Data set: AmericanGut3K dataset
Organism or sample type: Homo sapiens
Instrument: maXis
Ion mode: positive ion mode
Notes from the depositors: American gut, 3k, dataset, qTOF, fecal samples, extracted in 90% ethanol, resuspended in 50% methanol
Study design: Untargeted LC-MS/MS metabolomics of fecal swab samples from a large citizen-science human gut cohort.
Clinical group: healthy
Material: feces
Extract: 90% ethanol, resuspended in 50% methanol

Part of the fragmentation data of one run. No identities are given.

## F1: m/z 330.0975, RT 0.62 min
104.0534 67
116.0682 100
131.0870 59
132.0593 71
166.0878 61
176.0658 53
179.0136 89
179.0658 73
185.1252 65
188.1144 100
191.0719 67
192.9591 59
205.0351 55
207.0927 122
214.1158 73
223.0417 999
224.0450 185
233.0583 59
242.1363 57
243.9400 71
261.1181 69
262.1736 57
277.8735 63
283.8756 59
286.1546 81
300.0923 120
312.0912 83
313.0902 77

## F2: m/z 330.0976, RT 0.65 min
120.0803 442
130.0607 77
131.0527 72
132.0122 89
147.0798 94
161.0099 60
161.9970 55
162.0193 77
166.0851 429
167.0708 189
179.0149 98
187.0230 57
190.0047 140
191.0669 179
193.0196 64
197.1382 81
208.0166 145
209.9550 64
214.1234 60
223.0420 999
224.0432 202
248.9427 57
249.0596 72
255.8544 55
280.0676 70
289.1102 83
294.0824 57
312.0915 327

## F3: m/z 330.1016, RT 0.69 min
116.0713 60
120.0399 39
120.0796 195
121.0806 47
133.0669 68
137.0807 42
147.1096 52
162.0115 46
166.0863 242
167.0665 86
167.0896 73
179.0111 92
190.0075 88
191.0670 86
192.0586 38
193.1436 39
207.0365 42
208.0100 51
211.0455 75
223.0416 999
223.0947 41
224.0410 152
240.1425 38
263.0684 42
269.1606 65
279.0597 54
285.1837 43
312.0954 107

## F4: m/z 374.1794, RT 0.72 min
101.0663 76
118.0872 84
120.0801 204
121.0862 68
129.0618 68
131.0491 65
143.1157 65
147.0810 94
166.0838 999
167.0861 201
173.9796 125
188.0794 76
190.8716 86
191.0888 84
198.0657 97
203.0237 139
209.0998 63
218.1585 60
228.1035 65
228.1387 60
229.1137 81
242.1859 81
257.1540 60
263.2280 58
336.1268 63
340.0410 63
355.1668 81
368.1106 68

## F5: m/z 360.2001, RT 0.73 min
79.0537 81
86.0952 63
89.0602 78
118.0895 134
120.0826 501
121.0816 83
130.0503 69
133.0817 137
148.0498 83
156.0735 69
166.0559 72
166.0877 990
167.0905 182
173.0602 137
181.0551 75
195.1214 999
196.1512 104
214.1539 75
228.0889 69
233.9841 89
237.0333 69
245.0452 72
246.0901 72
246.1830 72
249.1075 75
315.1030 86
344.1311 66
358.1580 75

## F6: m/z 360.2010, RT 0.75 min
86.0949 55
86.9529 77
89.0604 79
107.0381 77
111.0706 57
120.0797 719
129.1012 109
133.0839 94
141.0341 63
143.1138 57
144.1327 66
146.0579 48
166.0865 890
167.0879 109
171.0336 48
177.1069 61
178.1021 85
184.1058 94
185.1615 57
195.1210 999
196.1261 55
217.0661 70
230.0141 50
255.2357 127
255.9763 68
308.0040 57
314.1756 48
347.8698 55

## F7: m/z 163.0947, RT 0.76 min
120.0799 999
122.0164 71
135.0506 77
149.0557 139
159.9646 47

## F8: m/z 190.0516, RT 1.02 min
86.0976 522
89.0562 43
96.0425 51
128.0466 51
128.9868 81
132.1003 999
133.1072 56
138.9868 76
143.1164 299
146.0579 489
146.9748 58
148.0393 46
170.0186 76
171.1238 81

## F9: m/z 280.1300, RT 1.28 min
91.0539 58
116.0714 617
117.0695 47
119.0463 165
131.9290 80
136.0760 999
149.0109 58
170.9671 44
181.0533 99
193.9710 50
201.9249 72
223.0450 61
231.9259 63
245.2296 63
246.1098 66
258.1387 88
261.1270 88
262.0651 58
264.0866 74

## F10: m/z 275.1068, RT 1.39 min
99.9798 509
132.0992 377
159.0117 584
159.1033 396
160.0492 453
168.9269 584
197.1346 396
215.0214 396
231.0824 396
240.0579 490
240.0925 490
240.2137 490
252.9547 302
259.1143 999

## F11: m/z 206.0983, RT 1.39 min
118.0646 188
132.0818 48
134.9567 41
142.0658 32
143.0765 32
144.0821 202
146.0585 415
170.0659 56
180.9885 38
188.0696 999
189.0769 66

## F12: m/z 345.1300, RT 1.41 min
86.0960 167
90.0547 98
99.9869 85
121.1012 85
140.9261 85
143.1222 104
149.0760 88
183.1139 107
194.0663 126
200.1336 98
201.1270 91
203.0793 79
213.1321 88
213.1589 186
228.1300 85
239.0348 101
256.0532 85
275.0945 145
275.1484 104
284.1188 85
302.1380 82
303.1276 88
327.0959 85
327.1242 117
327.2100 95
329.1257 107
336.9942 88
345.1307 999

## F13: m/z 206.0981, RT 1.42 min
115.0487 40
118.0651 206
132.0827 70
143.0761 90
144.0793 121
146.0589 454
159.0919 64
170.0592 42
188.0686 999
189.0703 81

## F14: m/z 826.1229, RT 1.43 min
130.0598 36
160.9571 33
188.0702 249
205.0947 229
268.9232 41
287.8841 38
359.4196 36
451.0553 31
467.0103 38
473.9652 35
477.3872 35
478.0367 43
621.8127 41
621.8761 31
622.0244 999
624.0334 50
644.0234 33
738.1089 36
758.0701 36

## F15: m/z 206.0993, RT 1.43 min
118.0657 75
132.0790 44
143.0739 66
144.0776 69
146.0596 346
147.0635 58
159.0893 80
170.0573 87
188.0697 999
189.0732 102

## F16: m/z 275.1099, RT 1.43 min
115.9920 71
129.1049 71
174.8890 59
202.1084 66
212.0692 40
216.0999 59
227.9909 47
229.9771 38
256.1639 59
259.1117 71
269.9398 66
275.1108 999

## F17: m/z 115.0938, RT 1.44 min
86.0963 350
90.9449 325
93.0347 275
115.0977 999

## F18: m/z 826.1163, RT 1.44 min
144.0835 41
188.0703 181
203.0435 45
205.0689 84
205.0985 370
206.0964 83
207.1087 69
245.9366 36
265.9434 47
271.9967 34
289.9451 36
448.0289 37
477.9864 59
497.8365 50
536.3904 39
540.0101 58
558.0163 73
575.9744 48
585.5553 41
601.5529 45
601.9584 41
613.3428 34
621.9402 76
622.0294 999
623.0349 190
624.8220 62
644.0161 75
684.5827 37

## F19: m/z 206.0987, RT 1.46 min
117.0569 35
118.0639 80
132.0806 36
144.0787 116
146.0593 240
147.0644 37
159.0931 55
188.0689 999
189.0737 155

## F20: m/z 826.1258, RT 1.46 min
144.0813 30
175.0340 41
187.9545 52
188.0704 341
201.0724 44
205.0728 62
205.0961 219
206.0475 62
206.1029 120
289.9420 52
453.7513 41
455.9869 62
457.9835 69
464.0646 37
475.9827 52
526.1373 46
534.5476 37
540.0028 92
542.0065 50
558.0242 67
621.7498 34
621.8903 53
622.0276 999
623.0336 208
623.9948 50
624.0423 44
639.5768 34
652.9185 36

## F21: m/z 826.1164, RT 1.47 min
188.0698 278
189.0768 31
205.0948 480
206.1029 94
243.9359 31
246.8620 36
289.9582 43
305.9672 43
330.8867 32
363.4067 40
374.0204 32
393.9757 31
413.9860 66
428.1655 37
452.0030 41
476.9443 43
477.9805 65
516.0366 52
535.9650 32
540.0021 83
601.6243 46
614.6427 39
622.0292 999
623.0389 156
624.0170 36

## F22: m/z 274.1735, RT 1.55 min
118.0845 375
119.0894 359
121.0610 421
129.1039 999
158.1038 874
163.0325 375
181.0209 578
197.1559 359
208.0215 265
215.1194 375
220.1207 297
223.1039 874
233.9144 328
234.9581 437
250.9730 312
259.1089 359

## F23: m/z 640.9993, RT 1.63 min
224.2227 999
283.0274 717
297.0761 673
302.3043 782
357.0768 391
357.2989 912
398.9660 478
425.1266 456
428.8883 543
477.0151 760
485.5528 760
505.4937 803
515.9836 695
516.9908 369
536.1312 456
557.9974 630
559.9600 369
574.3328 608
577.0454 673
602.0163 847
621.0574 500
622.1871 413

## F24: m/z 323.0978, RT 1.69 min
120.0493 65
120.0802 208
145.0181 62
166.0901 156
172.1392 88
175.0220 110
189.0420 55
194.9718 71
205.1020 104
207.0550 126
219.0544 75
233.0653 123
242.9813 68
246.9170 97
249.0702 78
251.0859 208
262.9955 58
275.0995 62
277.0951 999
278.0984 149
285.0396 114
295.0748 65
295.1005 123
298.0490 68
307.2477 75
312.6978 81
318.0977 62
320.1235 75

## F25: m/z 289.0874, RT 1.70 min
90.9751 53
132.0992 136
141.0073 86
143.1221 77
144.1099 83
146.0780 53
177.0867 89
203.0595 77
220.9290 62
225.0064 56
231.0865 56
245.0912 65
254.1461 65
265.1132 89
265.8719 116
265.9304 74
277.0265 68
280.9170 89
289.0874 999

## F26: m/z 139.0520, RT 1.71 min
84.9369 61
95.0455 130
110.0114 82
111.9677 71
113.0018 66
113.0357 92
116.9685 122
117.0411 172
121.0612 71
126.0428 166
126.9688 180
139.0512 999

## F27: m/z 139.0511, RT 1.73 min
82.0745 110
113.0367 253
114.9714 143
117.0374 203
126.0427 437
135.0441 221
139.0517 999

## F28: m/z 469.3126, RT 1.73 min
116.0713 91
190.0865 54
197.1284 60
205.1041 58
226.0608 51
229.1560 100
230.1576 78
231.1694 999
232.1737 40
238.9994 47
239.1505 51
256.0502 56
261.1363 109
270.1425 62
307.1481 67
321.1917 67
396.9337 38
396.9891 56
399.0860 42
404.9210 38
405.1156 62
420.2033 47
423.0472 60
438.3810 85
452.1974 42
467.2245 49

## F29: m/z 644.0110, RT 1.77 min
249.9360 42
250.0286 67
257.0325 49
309.0640 72
312.9283 60
325.0962 74
336.9726 51
366.2056 44
378.0739 72
396.9693 49
413.9700 37
423.3495 102
461.0798 49
489.9777 44
521.4963 74
528.4959 63
567.0715 58
570.1147 49
572.9979 63
573.8738 42
582.0167 46
623.0273 63
639.9843 46
641.0024 139
641.5054 53
644.0132 999

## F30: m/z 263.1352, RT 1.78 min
261.1318 999
263.1335 420
